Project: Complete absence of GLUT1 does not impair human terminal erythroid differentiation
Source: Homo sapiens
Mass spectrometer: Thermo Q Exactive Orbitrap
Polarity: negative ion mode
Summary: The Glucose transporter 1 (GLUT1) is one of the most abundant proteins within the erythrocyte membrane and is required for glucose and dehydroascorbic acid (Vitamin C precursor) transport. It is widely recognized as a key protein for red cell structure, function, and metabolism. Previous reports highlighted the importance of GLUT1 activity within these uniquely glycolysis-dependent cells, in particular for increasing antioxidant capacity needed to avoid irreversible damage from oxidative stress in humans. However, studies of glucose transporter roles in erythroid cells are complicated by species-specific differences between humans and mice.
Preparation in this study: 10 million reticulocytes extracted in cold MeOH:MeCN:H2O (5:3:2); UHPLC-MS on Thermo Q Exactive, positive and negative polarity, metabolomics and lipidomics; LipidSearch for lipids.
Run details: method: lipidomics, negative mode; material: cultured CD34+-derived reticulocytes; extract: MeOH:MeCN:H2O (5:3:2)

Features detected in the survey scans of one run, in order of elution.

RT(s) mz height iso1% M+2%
284 177.9049 2.7e4 - -
284 219.8753 2.4e4 - -
284 132.8667 2.4e4 - -
284 206.9213 2.2e4 - -
284 179.9021 2.2e4 - -
284 175.9616 2.1e4 - -
284 393.9626 2.1e4 - -
284 157.0348 1.7e4 - -
284 237.8612 1.7e4 - -
284 134.8638 1.6e4 - -
284 258.9842 1.6e4 - -
284 235.8641 1.3e4 - -
284 219.9773 1.3e5 - -
284 212.9271 1.1e5 - -
284 238.9687 1.0e5 - -
284 197.8517 9.9e4 - -
284 176.9802 8.2e4 - -
284 237.9502 7.9e4 - -
284 195.8547 7.5e4 - -
284 146.8624 6.9e4 - -
284 236.9919 6.4e4 - -
284 213.9055 5.8e4 - -
284 203.9996 5.6e4 - -
284 271.9410 5.3e4 - -
284 244.8967 5.1e4 - -
284 176.8254 4.5e4 - -
284 199.8494 4.3e4 - -
284 220.9957 4.2e4 - -
284 171.8845 3.6e4 - -
284 214.9237 3.4e4 - -
284 392.9653 2.8e4 - -
284 202.9869 2.7e4 - -
284 295.8201 2.5e4 - -
284 274.9622 2.3e4 - -
284 376.9880 2.2e4 - -
284 322.8392 2.2e4 - -
284 174.9536 2.1e4 - -
284 201.8475 2.0e4 - -
284 301.9809 2.0e4 - -
284 293.9326 1.9e4 - -
284 410.9382 1.7e4 - -
284 347.8609 1.7e4 - -
284 187.0093 1.6e4 - -
284 815.1793 1.1e4 - -
285 299.0064 1.2e5 - -
285 283.0289 8.9e4 - -
285 317.9766 8.2e4 - -
285 381.0097 5.2e4 - -
285 365.0320 3.2e4 - -
285 463.0128 2.2e4 - -
285 337.2367 2.1e4 - -
285 374.9381 2.0e4 - -
285 356.9650 1.9e4 - -
285 148.9692 1.6e4 - -
285 186.8764 1.5e4 - -
285 353.9437 1.5e4 - -
285 316.9792 1.4e5 - -
285 398.9822 9.7e4 - -
285 318.9743 5.5e4 - -
285 168.0019 5.4e4 - -
285 480.9856 5.1e4 - -
285 280.9787 5.1e4 - -
285 362.9823 4.3e4 - -
285 399.9797 3.9e4 - -
285 180.9229 3.6e4 - -
285 225.9944 3.6e4 - -
285 400.9774 3.6e4 - -
285 390.0012 3.6e4 - -
285 481.9835 2.7e4 - -
285 198.9751 2.6e4 - -
285 319.9537 2.6e4 - -
285 182.9208 2.4e4 - -
285 307.9980 2.4e4 - -
285 244.9528 2.2e4 - -
285 282.9763 2.2e4 - -
285 456.9423 2.1e4 - -
285 292.9346 2.1e4 - -
285 434.9490 1.9e4 - -
285 482.9809 1.8e4 - -
285 270.9430 1.6e4 - -
285 209.0790 1.3e4 - -
285 158.9810 1.3e4 - -
285 366.2210 1.2e4 - -
285 387.0267 1.3e5 - -
285 282.9486 6.1e4 - -
285 181.9370 5.8e4 - -
285 305.0599 4.7e4 - -
285 185.9105 4.7e4 - -
285 469.0296 4.1e4 - -
285 345.0160 3.8e4 - -
285 320.9716 3.1e4 - -
285 288.8978 3.0e4 - -
285 144.0268 2.9e4 - -
285 154.9464 2.8e4 - -
285 261.8785 2.7e4 - -
285 285.9231 2.7e4 - -
285 240.9784 2.6e4 - -
285 172.9572 2.5e4 - -
285 181.0088 2.3e4 - -
285 263.0128 2.1e4 - -
285 365.9566 2.0e4 - -
285 171.0266 1.9e4 - -
285 174.0013 1.6e4 - -
286 183.0040 3.0e4 - -
286 174.9333 2.8e4 - -
286 156.9421 2.3e4 - -
286 160.9784 2.3e4 - -
286 158.9677 1.4e4 - -
286 213.0765 3.3e4 - -
286 236.9160 2.8e4 - -
286 1366.1459 2.4e4 - -
286 161.0994 1.7e4 - -
286 275.1140 1.5e4 - -
286 227.9896 1.4e4 - -
286 169.0498 1.0e4 - -
287 215.0921 7.4e4 - -
287 199.8966 6.5e4 - -
287 274.8794 6.2e4 - -
287 277.8745 5.6e4 - -
287 226.9943 5.2e4 - -
287 1138.1196 3.7e4 - -
287 816.5773 2.7e4 - -
287 201.8922 2.6e4 - -
287 1365.9433 2.6e4 - -
287 1386.9382 1.6e4 - -
287 272.8836 1.6e4 - -
287 178.9442 1.5e4 - -
287 158.9812 1.3e4 - -
287 158.9691 1.2e4 - -
287 182.9496 1.2e4 - -
287 242.0055 1.1e4 - -
287 196.9010 1.4e5 - -
287 159.0653 4.0e4 - -
287 187.0605 3.2e4 - -
287 1137.9523 2.2e4 - -
287 387.9563 1.9e4 - -
287 1386.6862 1.6e4 92 -
287 229.0715 1.6e4 - -
287 245.0666 1.5e4 - -
287 185.0449 1.4e4 - -
287 261.0980 1.3e4 - -
287 303.1087 1.3e4 - -
287 949.1656 1.2e4 - -
287 175.0604 1.1e4 - -
287 285.1709 1.0e4 - -
288 278.8711 3.6e4 - -
288 376.2259 3.4e4 - -
288 145.0496 3.2e4 - -
288 197.9010 2.3e4 - -
288 263.0717 2.3e4 - -
288 139.0221 1.3e4 - -
288 1387.4380 1.2e4 - -
288 275.8791 9.8e3 - -
288 267.1967 8.9e3 - -
288 231.0872 1.0e5 11 -
288 380.2575 4.1e4 27 -
288 131.0338 2.7e4 - -
288 221.0608 2.6e4 - -
288 247.0823 2.3e4 - -
288 263.0353 2.0e4 - -
288 836.5445 1.7e4 - -
288 203.0555 1.6e4 - -
288 144.0444 1.6e4 - -
288 189.0397 1.1e4 - -
288 343.2127 1.0e4 - -
288 369.1920 9.8e3 - -
288 201.0763 3.4e4 - -
288 340.9406 2.1e4 - -
288 329.0208 1.7e4 - -
288 260.1656 1.6e4 - -
288 482.2549 1.6e4 - -
288 1085.1291 1.4e4 - -
288 277.1685 1.3e4 - -
288 217.0713 1.2e4 - -
288 164.8882 1.1e4 - -
288 817.1567 1.1e4 - -
288 297.2800 9.8e3 - -
289 378.2417 1.3e5 20 -
289 221.0244 9.9e4 - -
289 328.9845 3.0e4 - -
289 289.0932 1.2e4 - -
289 222.8405 1.2e4 - -
289 189.0763 1.1e4 - -
289 255.1603 1.1e4 - -
289 247.0175 2.0e4 - -
289 834.5293 1.4e4 - -
289 808.5138 1.3e4 - -
289 411.0238 1.3e4 - -
289 595.1215 1.2e4 - -
289 215.0557 1.0e4 - -
289 239.1650 8.9e3 - -
289 810.5299 6.7e4 56 23
289 246.9811 4.2e4 - -
289 410.9875 2.0e4 - -
289 217.9007 1.9e4 - -
289 1315.4602 1.3e4 - -
290 282.2519 3.6e4 - -
290 280.2363 1.8e4 - -
290 352.9457 1.3e4 - -
290 270.9425 1.2e4 - -
290 277.1949 1.2e4 - -
290 291.1967 9.7e3 - -
290 255.2446 9.4e3 - -
290 237.1494 8.4e3 - -
290 213.5715 7.5e3 - -
290 323.1865 1.5e4 - -
290 286.9739 1.1e4 - -
290 289.9484 1.1e4 - -
290 355.9201 8.9e3 - -
290 166.0217 8.4e3 - -
291 179.0133 2.7e4 - -
291 331.9589 1.7e4 - -
291 269.1760 1.2e4 - -
291 815.1788 1.1e4 - -
291 276.1606 9.5e3 - -
291 254.2207 1.1e4 - -
291 237.1133 1.1e4 - -
291 204.9701 8.6e3 - -
291 221.1179 8.1e3 - -
292 249.9556 1.0e4 - -
292 235.1701 7.8e3 - -
292 165.0548 7.4e3 - -
292 282.9577 3.0e4 - -
292 746.1371 7.0e3 - -
293 196.0973 7.8e3 - -
293 277.1965 1.2e4 - -
293 251.1652 1.2e4 - -
293 232.0612 8.3e3 - -
293 129.0181 7.2e3 - -
293 364.9608 1.2e4 - -
293 223.0971 7.0e3 - -
294 209.0814 7.6e3 - -
294 285.9322 1.3e4 - -
294 595.1208 9.6e3 - -
294 143.0339 8.1e3 - -
295 877.1400 8.5e3 - -
295 172.0606 8.2e3 - -
296 237.1493 8.3e3 - -
296 178.0865 6.4e3 - -
296 224.1368 6.2e3 - -
298 154.9463 8.1e3 - -
298 192.9107 6.4e3 - -
